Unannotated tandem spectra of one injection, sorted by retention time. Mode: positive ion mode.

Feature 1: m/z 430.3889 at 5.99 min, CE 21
mz = [59.0117, 60.0808, 65.9104, 74.9962, 90.8785, 111.0891, 158.9640, 311.2949, 430.3871];
RelativeIntensity = [9, 100, 8, 9, 8, 8, 69, 16, 40];

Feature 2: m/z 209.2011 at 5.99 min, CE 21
mz = [149.0232, 150.0266, 167.0339, 191.0694, 209.2010];
RelativeIntensity = [31, 1, 5, 1, 100];

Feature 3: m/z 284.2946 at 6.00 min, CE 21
mz = [284.2945];
RelativeIntensity = [100];

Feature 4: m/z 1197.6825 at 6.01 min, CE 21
mz = [132.9874, 336.0667, 722.5557, 744.5303, 884.6066, 884.7156, 885.6068, 1179.6730, 1180.6776, 1197.6831];
RelativeIntensity = [1, 27, 1, 1, 17, 1, 2, 10, 1, 100];

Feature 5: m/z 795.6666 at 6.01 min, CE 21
mz = [103.1155, 117.0911, 175.1326, 184.0735, 225.7874, 441.2834, 483.3513, 746.8611, 778.6367, 795.6691];
RelativeIntensity = [13, 38, 23, 23, 12, 15, 100, 14, 23, 28];

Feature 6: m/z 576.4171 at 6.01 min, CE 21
mz = [88.1121, 90.0909, 143.9503, 157.0690, 264.2687, 328.9580, 491.6542, 529.7264];
RelativeIntensity = [100, 27, 27, 28, 82, 30, 28, 26];

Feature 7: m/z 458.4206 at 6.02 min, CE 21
mz = [55.8965, 58.6701, 58.8542, 61.3272, 66.4033, 88.1120, 97.6654, 107.9974, 278.4145, 337.5107];
RelativeIntensity = [19, 19, 23, 20, 19, 100, 19, 20, 21, 21];

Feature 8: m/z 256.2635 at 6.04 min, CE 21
mz = [194.0092, 256.2632];
RelativeIntensity = [3, 100];

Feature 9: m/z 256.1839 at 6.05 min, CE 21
mz = [194.0092, 256.1841];
RelativeIntensity = [7, 100];

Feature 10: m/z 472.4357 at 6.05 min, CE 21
mz = [74.0831, 80.9479, 102.1277, 129.1415, 135.0996, 163.1218, 179.8492, 202.0888, 243.7990, 414.2711];
RelativeIntensity = [10, 16, 100, 13, 11, 11, 10, 19, 11, 17];

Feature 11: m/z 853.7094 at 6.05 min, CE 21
mz = [117.0913, 175.1336, 184.0735, 541.3956, 542.3974, 837.6843];
RelativeIntensity = [43, 51, 47, 57, 100, 55];

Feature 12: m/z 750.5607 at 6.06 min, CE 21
mz = [88.1120, 184.0732, 215.0621, 303.2108, 305.7954, 413.2661, 483.2470, 602.0717, 750.5627];
RelativeIntensity = [55, 89, 4, 4, 4, 79, 5, 5, 100];

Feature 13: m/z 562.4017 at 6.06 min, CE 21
mz = [74.0964, 88.1121, 285.2596, 544.0211, 562.4018];
RelativeIntensity = [100, 15, 7, 6, 67];

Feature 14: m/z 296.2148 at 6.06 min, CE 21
mz = [74.9136, 125.1072, 127.9880, 197.2503, 207.1855, 241.2831, 296.2155];
RelativeIntensity = [1, 20, 1, 1, 47, 1, 100];

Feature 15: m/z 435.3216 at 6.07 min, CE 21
mz = [203.0852, 252.1178, 312.8312, 435.3245];
RelativeIntensity = [100, 21, 21, 78];

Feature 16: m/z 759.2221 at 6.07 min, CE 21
mz = [184.0732, 281.0520, 299.0617, 300.0632, 355.0695, 359.0280, 415.0384, 416.0367, 504.1067, 759.2222];
RelativeIntensity = [58, 10, 19, 8, 7, 5, 8, 8, 12, 100];

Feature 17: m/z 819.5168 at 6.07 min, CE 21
mz = [109.9796, 158.9639, 184.0737, 203.0850, 328.9569, 382.7218, 413.2656, 431.2365, 581.2258, 613.8068];
RelativeIntensity = [17, 24, 40, 100, 18, 17, 56, 22, 21, 19];

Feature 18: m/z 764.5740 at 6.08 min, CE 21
mz = [102.1277, 184.0732, 413.2675, 502.7148, 534.7703, 654.5585, 666.5911, 719.4226, 764.5818];
RelativeIntensity = [100, 28, 6, 5, 5, 6, 6, 7, 49];

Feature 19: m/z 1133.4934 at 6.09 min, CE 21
mz = [141.9330, 202.0886, 366.0675, 968.4514];
RelativeIntensity = [59, 100, 52, 59];

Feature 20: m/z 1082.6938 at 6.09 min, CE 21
mz = [219.1741, 563.2270, 619.2891, 675.3521, 729.2889, 731.4141, 785.3530, 787.4775, 843.5410, 1082.6929];
RelativeIntensity = [5, 39, 21, 29, 15, 33, 4, 16, 4, 100];

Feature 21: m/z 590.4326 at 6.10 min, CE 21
mz = [102.1276, 202.0899, 590.4320];
RelativeIntensity = [100, 2, 22];

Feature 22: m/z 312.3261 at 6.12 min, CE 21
mz = [111.8585, 230.8745, 243.7284, 269.7537, 312.3260];
RelativeIntensity = [1, 1, 1, 1, 100];

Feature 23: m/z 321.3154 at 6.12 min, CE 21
mz = [61.9747, 69.0698, 91.1094, 97.1011, 109.1012, 188.0190, 303.3045, 321.3151];
RelativeIntensity = [3, 5, 3, 4, 4, 2, 8, 100];

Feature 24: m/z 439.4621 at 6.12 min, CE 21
mz = [76.7458, 96.6640, 131.4434, 162.4730, 173.3537, 184.2921, 200.9624, 212.7982];
RelativeIntensity = [81, 100, 83, 74, 71, 87, 73, 86];

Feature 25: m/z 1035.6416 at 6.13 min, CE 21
mz = [120.0804, 245.1329, 912.5511, 939.5757, 980.8641, 981.6328, 984.3542, 993.5740, 994.5742, 1035.6447];
RelativeIntensity = [63, 100, 59, 59, 50, 56, 51, 61, 63, 57];

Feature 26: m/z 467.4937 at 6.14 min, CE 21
mz = [50.9472, 55.0797, 74.0965, 102.1278, 116.1523, 191.2281, 361.0639, 366.3725, 408.7849, 411.4043];
RelativeIntensity = [36, 38, 100, 56, 35, 35, 37, 40, 42, 35];

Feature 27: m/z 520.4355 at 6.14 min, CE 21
mz = [102.1277, 114.3731, 115.4528, 168.2420, 179.4541, 194.4122, 210.5887, 242.5428, 296.4834, 374.2102];
RelativeIntensity = [100, 12, 13, 12, 12, 11, 11, 12, 12, 14];

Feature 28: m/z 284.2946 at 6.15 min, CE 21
mz = [284.0558, 284.2945];
RelativeIntensity = [1, 100];

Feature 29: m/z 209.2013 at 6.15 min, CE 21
mz = [127.1231, 149.0232, 167.0336, 191.0691, 209.2010];
RelativeIntensity = [1, 11, 2, 1, 100];

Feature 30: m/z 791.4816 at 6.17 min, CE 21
mz = [99.1055, 184.0729, 435.1872, 453.1979, 463.2208, 481.2299, 605.5484, 606.5543, 718.2220, 791.4803];
RelativeIntensity = [1, 2, 2, 1, 1, 1, 1, 7, 1, 100];

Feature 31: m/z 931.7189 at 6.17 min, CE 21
mz = [133.0864, 366.9848, 413.2679, 468.3536, 647.4368, 672.3511, 699.1414, 787.8489, 914.6931, 931.7115];
RelativeIntensity = [24, 21, 22, 21, 60, 21, 24, 22, 36, 100];

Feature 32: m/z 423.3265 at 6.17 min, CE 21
mz = [65.9841, 88.9035, 220.9761, 324.8575, 359.1758, 362.8059, 362.8330, 423.3254];
RelativeIntensity = [2, 2, 2, 1, 1, 2, 2, 100];

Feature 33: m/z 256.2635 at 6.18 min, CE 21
mz = [194.0094, 256.2633];
RelativeIntensity = [3, 100];

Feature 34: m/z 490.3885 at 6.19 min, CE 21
mz = [100.1120, 322.1285, 377.1872, 378.1912, 394.6684, 433.2496, 434.2537];
RelativeIntensity = [53, 13, 40, 100, 5, 18, 71];

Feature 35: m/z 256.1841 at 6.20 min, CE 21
mz = [88.0758, 194.0092, 256.1841];
RelativeIntensity = [1, 8, 100];

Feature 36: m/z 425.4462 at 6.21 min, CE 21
mz = [58.9574, 83.0411, 120.0116, 158.9639, 185.2129, 199.0633, 326.3738, 366.3725, 369.2790, 380.0009];
RelativeIntensity = [21, 23, 25, 100, 23, 23, 21, 35, 37, 24];

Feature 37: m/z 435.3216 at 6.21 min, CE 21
mz = [102.9103, 114.8800, 245.3105, 435.3250];
RelativeIntensity = [26, 27, 27, 100];

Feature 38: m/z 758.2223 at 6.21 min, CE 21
mz = [184.0733, 281.0509, 299.0617, 341.0177, 355.0699, 359.0291, 415.0366, 429.0883, 503.1078, 758.2219];
RelativeIntensity = [29, 13, 33, 8, 12, 19, 13, 16, 12, 100];

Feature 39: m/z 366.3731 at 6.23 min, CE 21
mz = [284.2946, 366.3727];
RelativeIntensity = [9, 100];

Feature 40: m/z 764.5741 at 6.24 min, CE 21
mz = [80.8961, 102.1277, 184.0735, 186.8158, 468.5168, 492.8811, 764.5796];
RelativeIntensity = [4, 100, 13, 4, 4, 4, 53];

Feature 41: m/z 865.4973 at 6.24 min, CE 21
mz = [463.2195, 481.2294, 509.2029, 527.2139, 865.4962];
RelativeIntensity = [1, 1, 2, 2, 100];

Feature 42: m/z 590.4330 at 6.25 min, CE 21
mz = [102.1277, 121.8644, 282.0381, 447.5274, 449.0875, 502.4891, 590.4329];
RelativeIntensity = [100, 4, 4, 4, 4, 4, 20];

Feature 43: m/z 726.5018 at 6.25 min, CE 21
mz = [102.1277, 184.0734, 345.0827, 532.5261, 635.8600, 726.5018];
RelativeIntensity = [100, 16, 3, 3, 3, 46];

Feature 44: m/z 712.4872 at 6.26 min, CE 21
mz = [88.1121, 184.0734, 203.8299, 270.7581, 370.3473, 712.4894];
RelativeIntensity = [100, 4, 2, 3, 3, 41];

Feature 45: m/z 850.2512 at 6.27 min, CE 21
mz = [102.1278, 184.0732, 281.0514, 355.0702, 445.1172, 464.1284, 467.9444, 850.2584];
RelativeIntensity = [23, 55, 30, 95, 26, 23, 21, 100];

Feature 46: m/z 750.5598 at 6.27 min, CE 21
mz = [88.1121, 184.0733, 185.0766, 308.0450, 326.3385, 413.2663, 603.5344, 638.2867, 723.9285, 750.5638];
RelativeIntensity = [60, 100, 5, 4, 5, 5, 5, 4, 4, 100];

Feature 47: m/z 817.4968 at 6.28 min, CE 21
mz = [184.0730, 244.9589, 461.2025, 463.2197, 463.4860, 479.2135, 481.2319, 632.5674, 772.0428, 817.4958];
RelativeIntensity = [2, 1, 1, 2, 1, 1, 1, 1, 1, 100];

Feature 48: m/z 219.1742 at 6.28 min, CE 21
mz = [161.1205, 177.0902, 219.1743];
RelativeIntensity = [2, 2, 100];

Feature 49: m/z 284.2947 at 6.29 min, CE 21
mz = [284.0564, 284.2946];
RelativeIntensity = [1, 100];

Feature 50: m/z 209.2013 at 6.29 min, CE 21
mz = [149.0232, 167.0339, 209.2011];
RelativeIntensity = [8, 2, 100];

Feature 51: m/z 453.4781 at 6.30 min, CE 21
mz = [59.9042, 60.0808, 88.1121, 186.0126, 257.2264];
RelativeIntensity = [48, 100, 90, 48, 47];

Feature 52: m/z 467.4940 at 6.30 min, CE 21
mz = [71.9397, 74.0965, 102.1278, 123.8981, 176.0500, 199.9364, 213.9589, 281.0944, 366.3729, 467.4974];
RelativeIntensity = [63, 87, 100, 63, 49, 55, 50, 56, 98, 59];

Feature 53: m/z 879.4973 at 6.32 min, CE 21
mz = [268.9795, 286.9902, 305.0005, 435.1885, 463.2203, 717.4397, 759.4265, 879.4966];
RelativeIntensity = [1, 30, 1, 1, 1, 1, 1, 100];

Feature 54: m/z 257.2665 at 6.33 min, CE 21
mz = [88.0759, 163.0399, 195.0122, 219.8433, 257.2668];
RelativeIntensity = [1, 1, 1, 1, 100];

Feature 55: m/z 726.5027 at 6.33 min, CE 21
mz = [102.1277, 103.1311, 184.0733, 314.1987, 342.4004, 404.1007, 530.5944];
RelativeIntensity = [100, 27, 60, 6, 7, 8, 7];

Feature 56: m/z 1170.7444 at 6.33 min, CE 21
mz = [209.1170, 237.1121, 293.1746, 819.4662, 843.5427, 875.5321, 985.5294, 1041.5956, 1153.7217, 1170.7445];
RelativeIntensity = [7, 56, 50, 12, 9, 8, 10, 8, 10, 100];

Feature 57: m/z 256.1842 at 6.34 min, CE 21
mz = [88.0757, 194.0093, 256.1841];
RelativeIntensity = [1, 7, 100];

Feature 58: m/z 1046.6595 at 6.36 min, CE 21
mz = [884.6063, 1046.6592];
RelativeIntensity = [3, 100];

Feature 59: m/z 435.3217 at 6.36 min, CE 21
mz = [71.9691, 280.8618, 355.3827, 435.3237];
RelativeIntensity = [30, 29, 33, 100];

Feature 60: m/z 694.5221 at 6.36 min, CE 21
mz = [184.0733, 694.5222];
RelativeIntensity = [2, 100];

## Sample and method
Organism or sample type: Homo sapiens; human cytomegalovirus
Instrument: Thermo Orbitrap Exploris 240
Study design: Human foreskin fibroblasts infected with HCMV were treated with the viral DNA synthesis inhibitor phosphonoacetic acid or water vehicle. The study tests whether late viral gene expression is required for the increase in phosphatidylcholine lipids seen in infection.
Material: cultured primary fibroblast cells
Time: 72 hours post infection
Strain: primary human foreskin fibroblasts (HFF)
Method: positive mode, reversed phase C18
Treatment: HCMV infection with vehicle (water)
Project: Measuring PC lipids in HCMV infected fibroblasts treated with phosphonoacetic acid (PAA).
